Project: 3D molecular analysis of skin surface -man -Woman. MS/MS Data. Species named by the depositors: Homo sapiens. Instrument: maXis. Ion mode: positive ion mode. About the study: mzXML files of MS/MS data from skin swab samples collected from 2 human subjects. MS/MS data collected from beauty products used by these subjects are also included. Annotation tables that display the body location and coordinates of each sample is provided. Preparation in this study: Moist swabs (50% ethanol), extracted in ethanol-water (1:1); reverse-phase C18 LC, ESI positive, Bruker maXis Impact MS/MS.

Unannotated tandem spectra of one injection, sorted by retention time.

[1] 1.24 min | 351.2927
{"m_z": [103.993,127.101,160.132,215.927,218.171,219.179,248.984,249.028,262.080,309.141,310.900,311.163,333.156,345.694], "I": [100,77,91,66,80,71,88,89,79,66,84,68,91,66]}

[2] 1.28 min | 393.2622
{"m_z": [151.044,241.063,253.850,261.282,279.156,307.137,311.172,315.181,315.857,329.178,348.192,370.212,375.265,391.288], "I": [62,48,46,43,100,76,45,48,44,94,50,47,56,76]}

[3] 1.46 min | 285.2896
{"m_z": [151.008,155.005,175.041,193.995,195.915,203.991,217.985,233.194,238.905,242.964,243.116,245.000,263.141,283.271], "I": [51,88,100,88,75,46,88,51,70,63,74,72,37,65]}

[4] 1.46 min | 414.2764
{"m_z": [128.961,172.120,283.141,301.142,309.239,310.851,311.314,324.904,329.176,352.188,369.156,391.198,392.249,411.392], "I": [60,64,100,64,64,70,76,62,60,68,73,60,65,65]}

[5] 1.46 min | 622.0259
{"m_z": [268.067,289.187,323.242,349.947,391.359,409.231,448.765,488.252,513.534,522.466,539.242,551.637,560.969,622.029], "I": [30,31,37,45,31,33,34,29,53,41,39,28,32,100]}

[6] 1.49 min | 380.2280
{"m_z": [190.936,204.079,212.958,235.970,237.060,250.085,280.922,296.211,298.200,299.084,313.203,319.140,337.032,364.036], "I": [40,45,52,42,41,100,44,48,51,42,45,44,38,40]}

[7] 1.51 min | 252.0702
{"m_z": [103.056,124.959,124.990,127.061,128.956,133.162,136.943,169.001,187.076,211.983,213.019,216.940,229.061,236.105], "I": [52,39,46,31,41,33,34,100,31,31,43,34,34,47]}

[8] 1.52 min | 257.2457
{"m_z": [97.061,114.972,135.119,142.989,143.010,154.963,166.941,169.989,173.153,187.021,190.027,193.001,200.206,257.246], "I": [34,35,34,30,48,35,25,38,25,23,34,37,30,100]}

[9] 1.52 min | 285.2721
{"m_z": [125.019,128.898,152.966,173.150,174.018,201.009,208.004,232.041,234.887,239.019,239.041,240.012,247.245,267.133], "I": [90,58,77,85,89,10,35,96,69,94,89,71,100,73]}

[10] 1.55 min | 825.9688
{"m_z": [245.885,263.920,306.909,317.951,320.920,342.903,356.884,386.759,520.389,529.852,560.582,579.435,725.892,825.974], "I": [67,55,49,38,37,37,34,34,38,46,40,48,34,100]}

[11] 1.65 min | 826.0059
{"m_z": [245.896,247.896,261.909,334.952,407.044,445.017,490.977,515.059,526.038,589.016,602.353,662.014,705.142,822.005], "I": [85,85,83,64,59,61,63,68,78,76,88,100,69,63]}

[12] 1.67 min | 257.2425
{"m_z": [97.065,115.964,120.021,141.962,159.093,189.860,195.030,195.136,198.988,207.961,215.998,227.068,230.941,255.120], "I": [100,67,84,65,71,74,74,62,91,74,88,62,71,74]}

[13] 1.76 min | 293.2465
{"m_z": [132.110,140.105,151.101,160.133,190.988,198.988,209.942,211.862,233.030,250.973,251.033,259.961,273.220,274.228], "I": [48,74,46,100,48,49,41,50,36,41,37,53,47,39]}

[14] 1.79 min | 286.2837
{"m_z": [78.058,128.074,139.949,161.016,164.982,181.058,197.061,205.206,212.981,225.055,234.012,268.256,271.900,284.287], "I": [65,89,84,93,82,70,72,100,67,68,65,77,77,81]}

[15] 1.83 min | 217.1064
{"m_z": [135.925,145.962,148.087,170.932,174.999,193.007,195.033,196.925,201.014,211.178,217.103], "I": [18,26,16,29,30,17,8,21,18,4,100]}

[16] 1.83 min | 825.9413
{"m_z": [522.948,538.092,561.893,578.299,587.833,603.648,618.301,645.868,658.047,714.453,747.981,762.062,785.945,823.010], "I": [82,95,77,90,75,73,82,100,90,68,93,75,85,68]}

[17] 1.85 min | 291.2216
{"m_z": [99.039,128.000,142.125,155.886,158.140,160.133,182.948,189.846,208.981,247.219,250.185,251.042,273.219,291.224], "I": [56,53,57,49,67,100,53,70,56,53,69,55,66,59]}

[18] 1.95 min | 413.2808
{"m_z": [123.119,279.855,300.769,302.058,339.029,345.102,353.238,354.099,371.199,374.170,377.461,393.207,408.237,411.355], "I": [57,61,55,56,83,100,63,75,60,84,63,59,55,93]}

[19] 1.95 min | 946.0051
{"m_z": [205.089,224.858,256.093,273.911,325.848,435.326,438.879,487.060,494.816,691.621,783.704,862.020,892.742,944.001], "I": [23,26,25,39,24,39,25,28,22,32,30,30,24,100]}

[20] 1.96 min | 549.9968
{"m_z": [132.962,189.879,262.902,344.105,374.844,428.848,508.983,509.483,526.503,527.000,527.454,527.489,530.506,539.509], "I": [30,35,29,35,32,31,33,29,32,100,36,33,40,29]}

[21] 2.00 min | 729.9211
{"m_z": [128.077,210.968,383.097,400.435,470.325,517.054,541.838,562.195,578.376,609.569,636.189,672.992,718.565,727.969], "I": [75,73,55,70,86,75,61,57,57,70,84,100,68,86]}

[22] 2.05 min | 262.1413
{"m_z": [128.988,139.044,173.156,178.978,196.908,202.119,203.993,216.015,221.045,221.967,222.050,226.927,229.199,245.076], "I": [82,82,80,78,93,85,69,84,82,69,98,87,76,100]}

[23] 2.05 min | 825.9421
{"m_z": [117.965,470.078,555.984,570.406,583.931,602.245,607.178,611.816,624.308,650.021,680.524,719.488,822.012,823.038], "I": [57,100,70,67,78,76,94,76,72,70,69,61,93,76]}

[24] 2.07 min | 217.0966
{"m_z": [109.070,113.977,128.965,128.988,141.096,142.116,144.085,153.996,174.992,177.967,181.087,183.039,196.969,215.089], "I": [56,46,49,45,52,45,85,49,68,100,45,65,45,46]}

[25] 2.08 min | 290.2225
{"m_z": [142.119,144.107,156.984,160.135,165.061,188.934,200.992,230.899,267.165,273.221,281.162,287.055,288.145,288.295], "I": [42,52,44,48,55,52,47,51,43,100,52,41,42,49]}

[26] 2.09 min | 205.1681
{"m_z": [97.992,106.994,111.110,113.962,138.117,147.007,167.134,184.053,186.958,187.163,187.983,200.189,203.027,203.048], "I": [20,18,26,18,23,20,22,25,100,23,24,20,19,26]}

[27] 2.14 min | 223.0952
{"m_z": [99.037,112.955,141.955,150.978,159.975,168.965,173.821,194.950,200.978,201.127,201.981,203.951,205.024,207.035], "I": [51,49,100,51,57,62,57,45,57,44,41,52,48,45]}

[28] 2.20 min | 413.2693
{"m_z": [223.128,245.031,281.112,286.169,309.145,317.014,334.993,341.195,384.336,384.949,388.930,397.160,397.271,413.265], "I": [29,29,28,25,24,25,26,28,28,40,42,25,24,100]}

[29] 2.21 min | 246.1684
{"m_z": [109.022,123.044,154.080,158.965,181.052,187.095,204.924,211.864,214.028,216.053,226.979,236.056,244.085,246.167], "I": [47,39,39,42,35,39,44,42,52,50,48,40,39,100]}

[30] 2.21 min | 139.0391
{"m_z": [97.971,99.926,100.935,109.022,118.943,121.976,126.035,139.042], "I": [64,34,47,65,54,52,44,100]}

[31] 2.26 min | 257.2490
{"m_z": [132.930,187.174,197.095,211.057,211.867,213.987,231.059,231.949,237.219,239.053,239.148,240.964,254.951,257.248], "I": [52,58,35,37,36,34,59,50,33,33,42,34,38,100]}

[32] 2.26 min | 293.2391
{"m_z": [95.087,110.970,119.090,120.086,139.039,158.138,160.133,162.139,163.040,165.061,231.093,250.968,259.964,273.122], "I": [28,35,38,33,32,28,100,31,32,28,27,29,37,36]}

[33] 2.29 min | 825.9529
{"m_z": [94.044,186.086,245.898,245.941,324.882,370.906,374.429,385.171,455.094,579.932,648.454,682.124,751.207,825.958], "I": [72,88,89,77,74,96,84,82,88,72,84,75,79,100]}

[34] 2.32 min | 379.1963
{"m_z": [139.037,155.008,174.029,185.072,199.142,266.918,295.197,297.170,319.186,336.853,341.217,345.206,355.201,379.194], "I": [46,63,42,52,59,47,52,48,46,42,43,40,52,100]}

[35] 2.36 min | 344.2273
{"m_z": [151.108,153.056,154.063,154.085,212.102,249.015,268.951,274.053,285.281,311.135,313.033,313.079,327.204,328.199], "I": [42,60,36,36,40,39,34,38,37,42,34,40,100,57]}

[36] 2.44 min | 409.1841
{"m_z": [136.896,151.919,183.069,231.204,239.126,260.995,282.849,298.028,324.187,367.037,368.946,387.232,405.968,409.183], "I": [22,20,19,20,22,20,22,21,20,24,22,21,25,100]}

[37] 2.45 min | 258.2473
{"m_z": [111.114,140.994,147.978,163.027,163.081,189.131,194.988,197.112,211.092,230.158,236.062,236.093,241.134,243.122], "I": [69,75,75,78,100,88,74,77,57,78,88,72,86,77]}

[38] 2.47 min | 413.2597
{"m_z": [78.993,117.033,135.008,140.084,145.056,164.985,192.998,262.892,358.151,371.040,382.057,406.867,411.137,413.264], "I": [27,27,24,25,30,27,29,23,24,24,28,25,29,100]}

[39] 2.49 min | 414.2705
{"m_z": [95.087,110.024,119.094,206.008,221.072,239.231,301.125,355.070,366.016,366.870,371.204,396.046,396.145,411.346], "I": [71,89,82,100,71,75,71,73,75,73,87,76,69,85]}

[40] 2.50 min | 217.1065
{"m_z": [114.963,116.109,135.994,145.945,157.093,161.054,166.997,170.155,173.979,193.081,194.947,201.009,201.065,217.104], "I": [19,26,21,23,18,26,25,31,37,21,30,28,24,100]}

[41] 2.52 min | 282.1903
{"m_z": [131.003,176.918,185.156,207.826,227.140,237.005,244.110,247.244,248.921,252.760,254.119,259.038,265.139,273.164], "I": [100,55,52,54,56,58,56,95,64,69,60,53,54,67]}

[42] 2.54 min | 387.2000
{"m_z": [119.085,121.070,123.079,147.118,179.135,207.139,214.100,225.150,305.857,322.998,347.954,360.335,371.222,383.949], "I": [33,33,32,36,36,71,31,42,36,46,39,34,100,34]}

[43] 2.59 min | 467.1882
{"m_z": [123.077,160.096,211.077,214.127,235.979,278.107,303.825,306.063,319.884,320.959,383.062,431.862,448.268,467.186], "I": [13,13,9,9,12,10,11,10,11,9,11,10,13,100]}

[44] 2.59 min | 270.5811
{"m_z": [92.874,99.049,131.002,175.070,190.963,199.882,227.023,230.044,235.059,237.299,240.155,245.065,260.931,268.064], "I": [29,33,32,29,30,29,37,43,100,33,40,33,45,37]}

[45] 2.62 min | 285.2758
{"m_z": [117.100,121.157,123.123,125.099,154.011,196.040,197.089,211.094,227.077,239.037,256.109,265.246,271.155,283.150], "I": [34,31,37,27,37,28,27,27,32,34,34,27,36,100]}

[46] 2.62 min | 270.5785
{"m_z": [113.966,158.955,197.056,197.075,208.983,210.009,210.081,216.135,228.035,229.218,233.087,235.194,247.229,248.884], "I": [65,81,95,74,88,67,84,81,68,100,65,68,82,79]}

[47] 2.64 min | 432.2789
{"m_z": [201.003,218.055,221.132,252.270,298.087,315.167,336.024,353.216,368.117,371.235,415.249,416.255,417.281,432.276], "I": [52,40,52,44,43,53,47,45,43,44,100,51,44,88]}

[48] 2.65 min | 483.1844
{"m_z": [159.992,210.069,227.251,250.075,269.209,276.155,279.958,297.106,315.125,342.085,363.223,448.162,480.172,483.181], "I": [13,13,12,12,12,12,13,21,20,14,12,14,12,100]}

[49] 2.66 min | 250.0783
{"m_z": [128.988,170.027,173.082,175.078,184.053,192.217,210.978,213.053,214.025,230.198,231.122,233.151,248.143,250.078], "I": [52,41,54,62,50,42,52,52,57,41,57,54,51,100]}

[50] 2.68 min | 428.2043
{"m_z": [221.036,295.211,304.112,312.217,321.080,364.723,383.326,397.104,405.027,408.671,410.202,411.452,425.283,428.202], "I": [52,48,56,45,55,45,43,47,55,43,78,45,44,100]}

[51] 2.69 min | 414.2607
{"m_z": [100.969,102.056,176.965,184.961,191.084,202.014,240.745,267.165,296.060,299.036,372.947,374.810,401.143,414.255], "I": [60,74,60,85,63,60,74,79,68,100,60,63,63,69]}

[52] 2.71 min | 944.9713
{"m_z": [123.039,129.101,137.061,169.094,268.915,291.081,314.189,332.099,341.036,612.712,665.403,680.062,844.089,844.991], "I": [83,87,91,100,75,81,100,75,89,98,72,91,98,89]}

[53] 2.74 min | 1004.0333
{"m_z": [123.048,208.969,257.011,407.019,519.408,584.080,820.015,824.871,877.166,915.064,943.980,944.017,944.987,961.220], "I": [28,26,35,26,34,32,25,26,31,35,100,62,32,25]}

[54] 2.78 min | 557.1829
{"m_z": [181.049,268.286,332.103,343.098,351.087,352.102,361.840,376.067,408.044,491.083,526.527,547.518,554.600,555.303], "I": [61,32,33,100,32,33,34,35,32,37,34,43,38,34]}

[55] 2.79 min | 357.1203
{"m_z": [168.973,171.049,187.073,205.004,219.094,221.081,263.089,265.980,269.006,282.127,311.101,319.091,320.099,331.215], "I": [38,39,30,40,43,30,33,30,39,36,43,54,100,30]}

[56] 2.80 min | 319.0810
{"m_z": [123.044,181.049,186.934,203.031,226.032,249.113,263.051,269.007,269.039,272.037,277.051,279.057,279.220,317.198], "I": [51,96,59,57,51,53,59,53,63,70,100,70,59,59]}

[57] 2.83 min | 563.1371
{"m_z": [173.078,214.992,260.051,295.153,305.022,397.306,424.483,438.088,452.169,458.710,498.502,504.304,510.499,557.185], "I": [100,52,46,71,54,70,48,48,74,44,76,58,50,49]}

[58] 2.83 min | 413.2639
{"m_z": [133.111,190.079,220.214,248.040,275.924,301.135,348.950,372.990,381.275,385.058,397.175,403.119,411.351,413.267], "I": [18,15,15,14,15,14,16,20,14,16,15,15,14,100]}

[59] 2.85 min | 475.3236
{"m_z": [118.088,147.050,155.107,202.059,302.996,367.029,368.652,377.268,389.122,413.263,432.209,437.884,455.153,475.322], "I": [40,39,31,40,43,55,36,38,33,57,37,39,36,100]}

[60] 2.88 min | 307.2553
{"m_z": [174.988,175.080,191.021,197.053,201.040,234.048,244.993,267.042,269.980,272.878,293.170,305.214,305.245,305.311], "I": [76,71,69,69,68,78,69,66,64,76,71,68,71,100]}

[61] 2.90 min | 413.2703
{"m_z": [164.913,257.024,257.992,301.149,317.163,327.085,334.068,370.201,370.262,376.291,379.696,382.049,411.206,413.265], "I": [34,32,31,29,27,26,29,27,29,44,27,27,28,100]}

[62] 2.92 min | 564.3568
{"m_z": [133.091,181.050,207.001,211.100,233.988,265.175,305.283,313.192,398.271,424.000,505.127,512.989,547.331,564.361], "I": [13,15,16,13,15,12,14,13,14,13,14,16,46,100]}

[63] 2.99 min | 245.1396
{"m_z": [97.105,107.905,139.909,159.990,165.978,189.136,202.026,203.034,207.080,211.129,226.011,226.080,243.075,245.142], "I": [55,46,62,46,49,100,50,49,57,57,51,63,47,51]}

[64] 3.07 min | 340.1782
{"m_z": [133.092,166.089,181.050,186.127,188.103,199.055,232.128,238.244,285.211,323.098,329.710,330.193,338.172,340.180], "I": [19,21,37,20,24,19,26,19,21,21,23,43,20,100]}

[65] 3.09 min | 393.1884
{"m_z": [113.137,121.032,149.025,167.034,178.978,208.087,223.898,246.997,289.982,311.166,326.153,370.159,378.049,393.188], "I": [24,19,100,42,22,24,25,23,23,33,20,19,24,89]}

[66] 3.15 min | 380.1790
{"m_z": [181.052,245.056,247.151,248.141,249.137,250.144,289.123,301.084,307.017,320.062,325.184,342.129,356.117,363.015], "I": [43,45,39,100,47,36,51,41,44,50,40,42,37,43]}

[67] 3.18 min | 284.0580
{"m_z": [78.106,102.014,145.117,209.075,218.997,225.021,226.032,227.056,229.218,240.103,243.030,248.237,261.045,269.134], "I": [63,75,61,59,60,69,64,65,60,68,100,80,85,67]}

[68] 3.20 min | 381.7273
{"m_z": [133.088,142.033,144.079,177.124,254.143,295.057,295.190,305.155,333.254,369.091,370.743,373.215,379.083,380.210], "I": [26,26,28,26,24,28,26,31,24,26,44,100,24,24]}

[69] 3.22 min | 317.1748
{"m_z": [107.050,114.858,131.048,145.064,147.084,187.127,188.114,195.025,198.054,200.003,200.160,276.715,299.160,315.225], "I": [100,46,46,46,51,59,47,48,48,46,46,49,54,62]}

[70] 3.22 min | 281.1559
{"m_z": [107.084,122.989,135.084,148.090,155.023,173.093,181.200,187.114,189.046,209.193,217.151,221.071,262.992,264.130], "I": [90,78,84,80,96,84,76,75,96,98,90,94,88,100]}

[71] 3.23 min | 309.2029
{"m_z": [111.079,124.972,125.132,168.963,189.065,193.087,208.952,214.028,257.081,266.938,277.083,285.063,307.150,307.255], "I": [27,36,27,26,41,26,27,30,27,35,30,26,100,27]}

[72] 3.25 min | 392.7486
{"m_z": [107.142,133.089,149.026,166.093,223.155,265.162,267.006,276.155,279.161,307.087,350.115,363.724,384.232,392.748], "I": [19,31,100,33,16,27,16,29,20,19,19,17,40,30]}

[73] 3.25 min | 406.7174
{"m_z": [105.035,253.042,260.921,274.099,325.047,354.346,368.973,373.090,395.221,396.222,403.702,404.234,405.185,406.721], "I": [36,37,43,52,44,44,45,39,100,74,38,41,79,42]}

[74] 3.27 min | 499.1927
{"m_z": [171.109,175.072,175.133,177.055,240.199,252.081,274.983,336.006,411.392,434.999,459.763,479.262,481.263,499.192], "I": [12,13,14,12,12,13,12,14,13,12,15,12,13,100]}

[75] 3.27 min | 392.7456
{"m_z": [113.135,149.027,167.034,167.044,228.107,232.128,251.124,272.133,280.168,288.930,333.210,335.171,384.738,391.208], "I": [34,100,50,37,33,37,42,37,38,33,35,33,72,40]}

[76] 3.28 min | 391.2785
{"m_z": [149.024,150.993,164.124,168.035,172.055,172.115,191.076,261.172,261.925,327.182,352.194,370.193,384.231,391.278], "I": [100,30,38,42,33,36,30,33,30,39,32,49,31,48]}

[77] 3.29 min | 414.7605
{"m_z": [133.087,177.111,177.132,221.140,254.143,265.164,287.178,298.173,317.713,406.246,406.753,407.246,413.197,414.762], "I": [25,36,18,26,25,29,19,26,18,100,25,22,21,63]}

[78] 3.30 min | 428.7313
{"m_z": [89.074,176.156,188.112,378.084,390.702,391.241,403.719,411.364,417.242,417.743,418.235,425.768,426.254,426.778], "I": [24,28,25,26,28,23,29,33,55,59,100,32,25,41]}

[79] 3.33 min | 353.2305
{"m_z": [84.965,128.986,151.076,179.067,180.975,181.047,284.150,288.048,328.753,335.156,351.154,351.178,351.217,353.235], "I": [52,53,53,47,48,51,52,51,67,48,53,83,52,100]}

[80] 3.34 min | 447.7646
{"m_z": [177.112,243.153,320.688,417.241,428.258,436.772,437.771,439.252,439.751,440.263,445.227,445.280,445.804,447.762], "I": [19,20,17,19,22,38,23,100,35,16,16,26,17,88]}

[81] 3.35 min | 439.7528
{"m_z": [133.090,177.112,249.108,265.159,297.198,298.162,317.709,320.699,363.379,428.269,436.781,437.273,437.780,438.234], "I": [64,66,77,60,47,44,44,50,46,92,54,100,44,43]}

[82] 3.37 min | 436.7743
{"m_z": [133.089,210.116,231.819,232.131,262.183,287.200,296.145,331.295,376.917,406.029,423.770,428.261,429.294,435.220], "I": [50,90,55,55,53,54,52,54,56,56,53,100,51,57]}

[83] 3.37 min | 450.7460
{"m_z": [97.973,140.140,149.106,176.989,188.103,323.224,353.081,408.161,411.315,413.230,417.269,417.367,444.262,450.743], "I": [60,55,56,54,71,61,56,58,62,52,53,56,66,100]}

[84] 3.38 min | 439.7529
{"m_z": [173.058,177.116,199.128,232.125,233.073,233.133,243.153,249.097,308.159,337.068,353.224,408.817,437.256,439.759], "I": [46,40,47,44,71,60,100,55,42,45,45,46,52,68]}

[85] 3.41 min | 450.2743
{"m_z": [102.070,136.057,155.104,165.991,177.114,181.082,220.138,243.149,265.173,313.122,313.188,331.059,375.076,450.268], "I": [58,52,48,55,71,48,69,100,49,53,51,54,67,99]}

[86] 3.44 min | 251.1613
{"m_z": [94.019,129.074,130.075,134.998,176.066,199.047,205.026,205.931,211.042,211.086,232.069,237.983,249.141,251.161], "I": [37,23,30,25,28,31,23,26,24,28,23,30,23,100]}

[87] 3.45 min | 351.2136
{"m_z": [116.056,137.062,144.078,166.982,169.014,219.976,237.035,256.096,258.062,269.059,281.182,313.128,333.185,351.212], "I": [18,22,17,16,22,25,16,17,20,16,16,18,18,100]}

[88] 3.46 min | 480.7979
{"m_z": [119.055,124.086,131.048,133.090,177.112,195.124,221.143,233.130,240.177,317.709,401.199,417.265,472.289,480.797], "I": [18,19,19,24,22,18,19,17,17,19,16,16,23,100]}

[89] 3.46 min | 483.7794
{"m_z": [107.134,133.088,166.092,184.939,203.794,210.118,221.143,232.134,243.140,276.159,287.173,407.815,480.802,483.776], "I": [40,65,66,42,41,48,38,35,43,41,37,39,100,86]}

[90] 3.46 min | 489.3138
{"m_z": [226.873,275.181,276.149,298.179,340.232,343.216,399.757,433.348,442.686,480.790,481.789,483.276,483.309,489.317], "I": [53,56,54,66,53,54,74,56,61,63,57,100,51,62]}

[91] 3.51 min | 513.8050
{"m_z": [177.110,199.116,221.135,243.157,326.074,367.293,472.290,494.294,505.291,505.792,510.841,511.322,511.829,513.807], "I": [31,29,31,52,28,30,32,48,91,85,30,33,31,100]}
